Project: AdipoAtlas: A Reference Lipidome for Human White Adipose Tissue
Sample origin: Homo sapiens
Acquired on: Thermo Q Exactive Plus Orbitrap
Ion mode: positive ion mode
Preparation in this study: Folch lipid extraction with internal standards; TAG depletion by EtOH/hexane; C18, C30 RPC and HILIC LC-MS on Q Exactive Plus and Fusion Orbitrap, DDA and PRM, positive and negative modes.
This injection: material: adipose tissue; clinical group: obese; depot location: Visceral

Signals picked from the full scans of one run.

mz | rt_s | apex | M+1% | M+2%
349.185 | 162 | 3.7e5 | 32 | -
580.398 | 162 | 2.5e5 | 50 | -
713.336 | 162 | 2.4e5 | - | -
599.748 | 162 | 2.2e5 | 91 | -
357.167 | 162 | 2.2e5 | - | -
384.253 | 162 | 1.4e6 | 30 | -
357.698 | 162 | 1.2e6 | 35 | -
697.362 | 162 | 8.5e5 | 34 | -
166.086 | 162 | 7.8e5 | - | -
338.194 | 162 | 6.6e5 | 35 | -
623.417 | 162 | 6.5e5 | 68 | -
307.174 | 162 | 2.8e5 | - | -
590.404 | 162 | 2.6e5 | - | -
890.605 | 162 | 2.2e5 | 51 | -
394.518 | 163 | 4.0e5 | - | -
315.816 | 163 | 2.9e5 | - | -
315.615 | 163 | 2.9e5 | - | -
416.228 | 163 | 2.5e5 | - | -
296.183 | 163 | 2.4e5 | - | -
576.064 | 163 | 2.2e5 | - | -
336.568 | 163 | 1.4e6 | 64 | -
203.139 | 163 | 1.1e6 | 14 | -
504.348 | 163 | 6.9e5 | 55 | -
252.929 | 163 | 4.3e5 | - | -
258.979 | 163 | 4.0e5 | - | -
394.267 | 163 | 3.7e5 | 37 | -
601.440 | 163 | 3.5e5 | 71 | -
384.582 | 163 | 2.2e5 | 82 | -
252.678 | 164 | 7.4e5 | 25 | -
339.188 | 164 | 1.7e6 | - | -
279.155 | 164 | 1.4e6 | - | -
361.169 | 164 | 1.4e6 | 16 | -
336.253 | 164 | 9.6e5 | 26 | -
323.723 | 164 | 7.1e5 | - | -
236.149 | 164 | 5.5e5 | - | -
202.109 | 164 | 5.1e5 | - | -
293.191 | 164 | 5.1e5 | 28 | -
254.175 | 164 | 4.5e5 | - | -
154.117 | 164 | 3.2e5 | - | -
243.135 | 164 | 3.1e5 | - | -
877.091 | 164 | 2.9e5 | 55 | -
525.354 | 164 | 2.9e5 | - | -
222.135 | 164 | 2.8e5 | - | -
193.145 | 164 | 2.8e5 | - | -
359.483 | 164 | 2.5e5 | - | -
195.161 | 164 | 2.1e5 | - | -
194.104 | 164 | 2.1e5 | - | -
164.082 | 164 | 1.9e5 | - | -
609.401 | 165 | 1.3e6 | 61 | -
406.203 | 165 | 7.4e5 | 29 | -
259.180 | 165 | 4.0e5 | - | -
150.103 | 165 | 4.0e5 | - | -
183.124 | 165 | 3.3e5 | - | -
622.408 | 165 | 2.9e5 | 83 | -
166.109 | 165 | 2.6e5 | - | -
666.391 | 165 | 2.1e5 | - | -
182.140 | 165 | 2.1e5 | - | -
270.279 | 165 | 1.3e6 | - | -
302.305 | 165 | 6.9e5 | 23 | -
590.739 | 165 | 2.6e5 | 56 | -
167.093 | 166 | 5.2e5 | - | -
249.219 | 166 | 3.4e5 | - | -
270.204 | 166 | 2.9e5 | - | -
340.191 | 166 | 2.5e5 | - | -
298.155 | 166 | 2.4e5 | - | -
280.158 | 166 | 2.1e5 | - | -
624.420 | 166 | 2.0e5 | - | -
399.246 | 166 | 5.9e5 | 31 | -
414.337 | 166 | 5.1e5 | 30 | -
288.282 | 166 | 4.4e5 | - | -
310.272 | 166 | 2.4e5 | - | -
278.212 | 166 | 2.1e5 | - | -
165.114 | 167 | 2.2e6 | 10 | -
169.108 | 167 | 6.2e5 | - | -
169.145 | 167 | 6.1e5 | - | -
280.227 | 167 | 6.0e5 | - | -
175.098 | 167 | 5.3e5 | - | -
152.082 | 167 | 4.5e5 | - | -
271.282 | 167 | 2.4e5 | - | -
289.286 | 167 | 2.3e5 | - | -
242.175 | 167 | 1.5e6 | 39 | -
244.227 | 167 | 3.4e5 | - | -
238.063 | 167 | 2.9e5 | - | -
362.759 | 168 | 1.5e6 | 47 | -
409.152 | 168 | 3.5e5 | - | -
294.089 | 168 | 2.2e5 | - | -
224.114 | 169 | 5.8e5 | - | -
316.212 | 169 | 2.5e5 | - | -
374.263 | 169 | 2.3e5 | - | -
350.269 | 170 | 1.6e6 | 25 | -
384.363 | 170 | 1.3e6 | 35 | -
156.077 | 170 | 4.0e5 | - | -
368.226 | 170 | 3.5e5 | - | -
267.042 | 170 | 3.2e5 | - | -
418.343 | 171 | 2.0e5 | - | -
292.248 | 171 | 6.7e5 | 17 | -
189.994 | 172 | 6.8e5 | - | -
154.985 | 172 | 5.0e5 | - | -
167.093 | 172 | 5.0e5 | - | -
188.093 | 172 | 4.7e5 | - | -
